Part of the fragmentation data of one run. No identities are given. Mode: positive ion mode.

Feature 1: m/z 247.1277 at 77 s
84.040 125
98.974 475
116.984 125
118.092 125
128.985 114
132.957 323
142.958 129
147.077 133
150.977 125
158.951 125
158.972 574
158.996 228
176.981 315
177.018 118
184.098 190
189.007 122
204.116 133
204.980 403
207.018 559
229.112 114
230.122 129
247.129 999

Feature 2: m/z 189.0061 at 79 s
86.093 235
98.974 999
100.989 125
114.948 115
116.986 432
128.985 130
129.099 168
132.010 159
132.099 428
143.003 831
143.116 432
144.006 125
144.960 192
147.004 159
150.966 106
158.013 120
161.013 384
164.999 96
171.112 135
179.027 264
183.017 163
189.004 788

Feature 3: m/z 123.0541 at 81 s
80.048 112
123.054 999

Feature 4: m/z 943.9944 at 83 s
136.056 63
200.939 52
333.119 60
374.792 54
403.987 58
447.843 47
483.553 106
486.976 52
543.066 47
551.873 52
576.352 54
626.035 67
639.789 56
644.530 54
661.944 50
737.006 73
756.393 47
774.566 47
838.923 47
882.860 60
888.108 56
943.996 999

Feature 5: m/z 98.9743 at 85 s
98.974 999
99.057 67

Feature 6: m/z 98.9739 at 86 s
97.968 106
98.061 24
98.975 999

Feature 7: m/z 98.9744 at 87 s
97.963 44
98.975 999

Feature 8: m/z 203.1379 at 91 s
85.026 106
98.975 120
132.100 783
132.959 249
140.997 110
142.959 176
142.998 156
143.022 163
155.029 110
155.974 548
156.977 309
157.131 120
158.975 232
158.994 339
163.017 96
173.981 206
176.024 312
176.984 339
177.004 202
179.010 149
183.999 289
203.140 999

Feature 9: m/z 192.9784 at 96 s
102.967 257
116.988 209
132.958 999
133.082 209
135.041 135
142.934 169
142.953 574
146.026 162
147.020 108
150.939 257
150.969 351
170.978 162
174.965 452
174.990 203
175.028 142
176.996 169
192.979 574

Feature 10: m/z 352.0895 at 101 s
93.109 157
97.027 322
112.050 999
113.045 121
118.926 157
127.036 73
127.048 77
162.041 77
172.041 113
188.984 135
219.038 77
222.903 73
224.885 80
227.067 77
245.018 121
256.134 121
281.082 99
292.122 110
299.979 124
314.029 128
322.062 128
332.114 73

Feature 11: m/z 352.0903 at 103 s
97.026 240
112.027 102
112.049 999
136.005 102
142.018 142
159.005 102
165.051 138
172.923 102
177.995 80
194.018 111
202.038 151
205.046 111
208.013 98
216.888 75
221.097 115
223.022 115
234.936 107
241.051 155
295.118 89
350.049 111
350.282 80
352.094 142

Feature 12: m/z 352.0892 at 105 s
97.027 196
105.069 55
112.048 999
113.043 62
120.078 62
156.885 66
159.053 42
169.010 70
190.994 44
192.054 70
200.986 53
202.017 75
202.999 53
214.935 51
231.033 55
235.132 64
237.006 48
268.136 79
279.087 51
281.053 44
290.836 92
293.058 57

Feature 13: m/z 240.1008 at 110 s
95.086 82
98.969 70
116.984 76
118.919 73
126.972 96
127.046 82
140.967 67
157.088 87
158.065 84
158.996 84
178.035 90
193.004 96
197.025 67
197.921 82
198.948 90
198.994 149
200.052 70
210.954 70
216.950 108
221.146 93
229.052 76
240.100 999

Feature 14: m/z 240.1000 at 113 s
87.077 70
98.973 48
108.075 66
120.958 50
123.066 39
134.935 50
138.962 57
140.972 83
152.999 33
156.975 70
158.007 46
158.996 110
170.060 75
171.956 50
176.984 50
177.004 129
179.010 53
186.950 50
196.110 42
196.997 48
221.156 57
240.103 999

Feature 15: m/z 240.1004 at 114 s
98.979 80
111.077 57
116.984 94
118.993 130
127.052 47
131.000 94
138.976 77
139.997 140
177.019 124
178.085 84
193.195 53
195.014 100
195.133 104
203.994 53
204.985 87
212.063 144
218.036 94
221.113 80
222.109 87
223.202 57
228.940 74
240.099 999

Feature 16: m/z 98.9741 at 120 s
98.951 50
98.974 999

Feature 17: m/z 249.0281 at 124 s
98.978 170
102.963 101
128.986 151
136.062 252
158.972 97
160.974 105
161.011 76
161.964 123
175.133 101
177.072 108
178.995 115
184.108 159
189.006 462
190.006 130
191.010 83
201.033 130
201.123 76
204.075 79
206.981 83
207.015 999
226.986 87
247.158 101

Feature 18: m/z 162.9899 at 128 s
98.951 307
98.974 999
102.006 106
102.963 192
116.983 336
118.969 106
121.007 134
121.965 134
128.017 115
133.959 183
144.980 884
145.006 500
145.060 211
146.019 202
146.999 202
148.169 547
153.002 231
162.991 163

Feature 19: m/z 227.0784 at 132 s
84.958 213
90.977 96
97.095 107
98.974 167
113.938 103
113.962 92
140.003 256
141.957 89
145.981 68
154.944 117
158.012 188
181.002 60
204.008 71
210.083 107
227.080 999

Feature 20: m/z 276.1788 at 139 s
93.054 75
98.975 135
140.003 92
143.003 215
149.993 92
155.966 169
156.959 98
158.941 86
160.989 100
173.988 118
177.008 135
191.962 98
192.977 164
195.017 210
204.056 106
207.017 144
215.995 198
231.081 86
233.989 118
234.107 95
234.986 100
276.178 999

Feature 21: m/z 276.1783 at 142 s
83.015 71
85.029 189
98.974 152
115.075 73
120.008 89
142.081 79
145.049 123
155.974 176
159.004 97
162.022 79
164.980 73
165.062 123
172.988 84
173.959 113
180.981 92
195.015 71
203.019 81
209.024 87
211.013 94
217.091 131
234.988 107
276.181 999

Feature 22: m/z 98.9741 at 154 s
98.974 999

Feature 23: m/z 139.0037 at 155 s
78.981 95
98.942 142
98.975 999
100.989 73
116.987 766
120.993 172
124.975 86
128.021 138
130.963 103
134.991 56
135.939 112
139.003 689

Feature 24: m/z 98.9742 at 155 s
90.771 80
98.974 999

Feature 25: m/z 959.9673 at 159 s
147.065 146
154.058 137
249.058 283
336.872 71
529.834 71
540.031 88
627.005 88
655.029 88
698.924 119
710.418 124
713.098 93
766.473 141
799.825 93
828.995 97
842.816 80
866.908 88
876.059 106
922.013 80
929.062 75
930.535 80
957.994 119
959.980 999

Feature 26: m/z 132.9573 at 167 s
86.098 999
90.901 316
98.973 438
130.999 614
132.959 772

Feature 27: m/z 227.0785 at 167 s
98.972 47
112.005 72
113.960 43
132.980 52
139.999 216
152.950 50
157.014 90
158.012 129
162.995 77
165.960 63
178.079 68
183.016 63
183.971 77
184.027 61
185.929 43
188.066 45
199.017 70
203.053 63
203.995 72
209.062 68
222.027 45
227.080 999

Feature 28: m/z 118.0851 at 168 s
98.974 224
118.085 999

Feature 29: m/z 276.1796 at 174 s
85.029 315
98.972 30
115.075 73
116.983 36
131.068 29
135.002 29
149.066 34
150.949 35
158.994 105
167.912 31
177.002 43
191.977 33
193.000 28
206.991 30
217.102 36
231.958 31
232.997 29
236.045 30
237.035 52
259.949 28
274.163 61
276.179 999

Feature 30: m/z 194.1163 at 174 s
130.966 106
132.954 70
135.050 115
136.032 179
144.061 86
146.971 74
150.050 256
150.986 80
153.977 234
157.005 128
167.030 67
170.970 64
174.959 64
175.015 61
176.119 61
176.966 61
183.018 61
184.023 90
194.114 999

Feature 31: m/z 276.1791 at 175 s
85.027 111
98.972 32
103.040 53
115.076 34
120.079 38
136.063 37
142.952 32
145.050 69
158.993 46
168.995 32
172.950 30
173.982 50
188.046 38
189.006 37
193.004 38
203.054 43
214.084 32
233.981 32
235.009 32
242.126 34
259.944 35
276.180 999

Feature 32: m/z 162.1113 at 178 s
85.026 104
98.981 42
101.005 94
101.060 59
102.008 104
119.048 80
122.035 76
131.993 111
150.010 111
158.048 87
162.110 999

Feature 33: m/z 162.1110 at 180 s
80.006 187
103.038 151
117.039 55
119.020 131
120.961 151
146.021 126
148.040 116
158.979 166
162.112 999

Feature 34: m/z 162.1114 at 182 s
78.927 130
85.028 91
98.977 119
100.970 57
101.059 79
102.969 76
118.030 105
129.993 57
144.003 85
145.008 232
146.028 65
150.959 42
162.112 999

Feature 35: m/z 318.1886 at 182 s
84.957 103
86.095 97
132.102 127
140.071 124
156.065 91
157.015 85
157.048 85
165.965 85
170.041 94
183.000 97
184.119 130
189.126 115
202.129 215
208.105 97
218.952 179
235.022 91
240.040 85
257.947 103
275.076 97
281.047 91
304.155 91
318.187 999

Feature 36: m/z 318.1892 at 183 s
86.095 115
109.067 91
110.072 99
112.051 72
115.075 150
125.094 72
128.035 77
130.048 158
131.049 85
141.064 88
157.085 123
169.167 139
182.967 80
203.102 128
211.151 85
218.017 72
275.011 85
285.061 104
316.088 80
316.153 85
316.181 110
318.191 999

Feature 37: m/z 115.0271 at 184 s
90.943 999
98.974 463
100.951 951

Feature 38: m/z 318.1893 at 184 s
85.028 107
88.039 66
113.069 73
115.075 68
123.033 68
142.999 76
153.017 73
154.085 73
169.980 66
174.060 73
183.125 68
200.024 88
201.921 73
219.132 68
255.152 85
262.012 73
274.760 76
280.821 88
293.368 78
306.196 112
316.176 122
318.191 999

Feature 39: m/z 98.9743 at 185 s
82.995 82
87.003 49
89.011 58
96.006 89
98.975 999

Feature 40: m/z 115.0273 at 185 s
87.043 604
90.946 999
91.059 488
98.972 488
100.942 627

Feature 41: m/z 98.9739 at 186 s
77.997 71
87.005 95
98.974 999

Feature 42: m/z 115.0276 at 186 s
90.947 999
100.945 833

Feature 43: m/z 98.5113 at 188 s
87.003 731
90.948 512
96.006 999

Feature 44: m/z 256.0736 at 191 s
84.076 45
109.098 51
112.049 999
113.052 44
136.059 52
148.113 40
150.969 43
153.950 52
154.088 41
155.944 41
155.976 245
171.030 39
173.958 67
173.986 125
188.973 48
195.017 70
213.064 48
221.015 58
232.014 50
239.149 164
240.176 51
249.136 40

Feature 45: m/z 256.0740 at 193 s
96.063 127
110.071 103
111.978 112
112.051 999
153.975 85
155.973 442
173.117 136
173.956 109
173.982 203
192.984 121
193.029 106
205.026 85
209.979 100
213.045 103
214.978 133
215.988 85
229.032 103
238.152 85
239.149 170
243.075 91
247.064 115
256.072 191

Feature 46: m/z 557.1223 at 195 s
136.067 90
177.030 208
181.049 87
213.124 100
231.041 131
234.040 92
250.038 118
252.051 182
324.040 90
382.100 126
417.141 87
428.081 288
429.081 118
430.075 177
444.308 128
484.086 90
546.013 85
553.296 95
554.289 193
555.257 108
555.292 90
557.119 999

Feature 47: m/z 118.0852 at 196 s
98.971 111
115.056 109
118.083 999

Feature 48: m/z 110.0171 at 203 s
77.997 375
78.999 191
87.003 999
97.009 185
99.013 433

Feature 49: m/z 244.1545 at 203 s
83.050 157
85.030 243
86.100 119
107.048 124
124.087 128
126.973 138
143.130 176
144.974 152
153.100 119
158.075 143
158.976 138
175.983 228
176.976 119
185.076 400
186.081 124
188.072 147
188.990 128
197.169 200
203.000 133
219.125 147
242.060 143
244.156 999

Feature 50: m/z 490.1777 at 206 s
126.039 93
129.098 69
136.060 213
171.060 206
172.060 110
177.032 85
181.096 83
184.011 59
229.153 63
280.110 61
289.993 57
290.122 69
298.098 103
303.135 57
365.119 57
369.182 78
377.097 142
392.252 66
432.532 69
439.197 63
488.250 196
490.174 999

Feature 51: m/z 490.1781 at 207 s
86.095 70
126.037 120
129.101 240
130.049 67
130.107 89
136.061 247
171.055 125
177.079 69
245.097 75
290.110 108
298.098 189
299.093 108
308.044 105
318.129 87
343.166 76
359.087 69
457.546 75
471.744 72
487.255 89
488.242 67
488.508 70
490.180 999

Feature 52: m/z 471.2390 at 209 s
115.092 169
195.071 190
207.952 182
213.129 316
259.092 337
271.146 177
340.153 186
348.070 160
379.685 229
403.185 203
420.911 164
429.131 225
429.195 216
450.476 186
450.698 182
451.082 216
462.245 298
465.494 203
468.710 203
469.218 281
469.287 173
471.237 999

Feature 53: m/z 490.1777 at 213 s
110.071 72
116.071 57
129.100 225
136.064 64
171.057 183
173.129 73
195.022 50
223.153 48
230.142 49
237.133 99
268.138 51
290.117 130
320.072 53
347.170 50
347.411 63
377.099 56
441.178 78
456.176 51
479.476 50
487.240 95
488.254 135
490.178 999

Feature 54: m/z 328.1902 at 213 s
84.080 468
110.070 579
120.078 801
129.101 999
203.102 979
209.137 256
211.143 357
212.139 304
213.125 348
213.146 627
215.139 275
223.156 309
229.157 434
232.029 261
237.136 478
243.137 323
319.189 579
319.679 333
322.838 299
323.181 256
326.040 256
326.202 449

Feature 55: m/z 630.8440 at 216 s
116.067 164
143.085 164
185.166 250
186.075 143
190.089 197
204.084 242
210.134 172
217.115 270
274.102 160
287.151 160
323.137 151
370.237 151
536.293 209
536.615 279
584.580 168
595.301 156
618.267 205
627.844 205
628.142 156
629.265 315
629.331 282
630.845 999

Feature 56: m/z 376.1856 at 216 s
86.098 999
95.058 382
116.073 401
120.078 470
129.100 783
133.059 470
136.075 862
137.077 401
194.110 353
199.108 539
209.135 382
210.919 353
243.087 500
251.107 401
291.237 411
315.185 431
323.188 441
367.693 372
374.129 401
374.182 548
374.217 460
374.404 441

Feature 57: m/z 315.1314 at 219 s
99.055 372
120.064 521
120.079 617
130.065 383
134.057 648
152.073 404
162.066 319
164.117 319
166.080 404
175.111 510
193.101 330
194.081 999
198.074 330
207.076 584
218.157 319
239.118 319
254.161 319
296.172 330
307.685 330
313.112 340
313.197 531
315.136 957

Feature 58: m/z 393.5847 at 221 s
84.042 36
86.093 40
97.026 45
120.078 38
136.061 999
137.056 40
147.110 37
178.069 62
186.078 36
187.139 42
198.064 30
215.135 35
232.084 33
243.087 90
244.089 30
258.146 34
341.122 117
348.070 470
349.076 34
352.426 33
359.143 54
391.234 33

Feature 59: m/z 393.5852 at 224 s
86.098 156
116.067 92
136.059 999
137.064 60
172.045 55
175.121 57
178.073 73
184.087 83
197.095 69
198.070 123
214.153 57
226.151 88
239.140 59
243.083 151
245.106 69
246.077 59
341.121 115
342.675 55
344.022 77
348.069 588
349.068 55
359.136 72

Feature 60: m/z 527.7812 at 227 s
86.095 319
110.072 290
129.101 326
148.051 223
167.080 337
201.119 269
226.116 287
229.157 259
231.096 489
244.128 248
244.162 227
259.092 492
314.157 227
358.169 237
522.274 358
522.535 259
522.787 213
524.515 230
525.267 216
525.749 273
526.273 326
527.788 999

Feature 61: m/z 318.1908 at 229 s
86.094 51
120.076 57
125.027 43
129.101 42
139.078 74
144.097 70
157.086 88
175.110 83
215.100 54
215.136 44
237.099 43
241.103 94
248.013 48
260.127 54
265.090 43
279.073 43
285.107 48
286.111 56
296.837 44
297.148 68
303.136 47
318.192 999

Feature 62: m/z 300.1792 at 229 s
86.097 83
93.070 68
97.056 66
99.079 73
136.061 124
143.971 68
145.051 73
167.068 66
170.085 133
177.057 95
183.102 79
185.131 66
186.103 68
190.123 102
203.134 66
210.020 75
233.120 73
241.063 75
280.181 66
282.079 73
285.147 70
300.181 999

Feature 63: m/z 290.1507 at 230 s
84.074 141
86.092 155
104.036 164
104.052 999
118.084 141
120.015 178
120.081 727
125.042 131
130.086 211
144.095 150
144.117 244
145.050 244
147.112 314
148.115 155
167.097 141
176.845 150
225.142 216
266.071 145
270.163 164
274.104 155
274.128 141
288.208 192

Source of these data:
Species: Mus musculus
Acquired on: maXis
Health: autism spectrum disorder model
Data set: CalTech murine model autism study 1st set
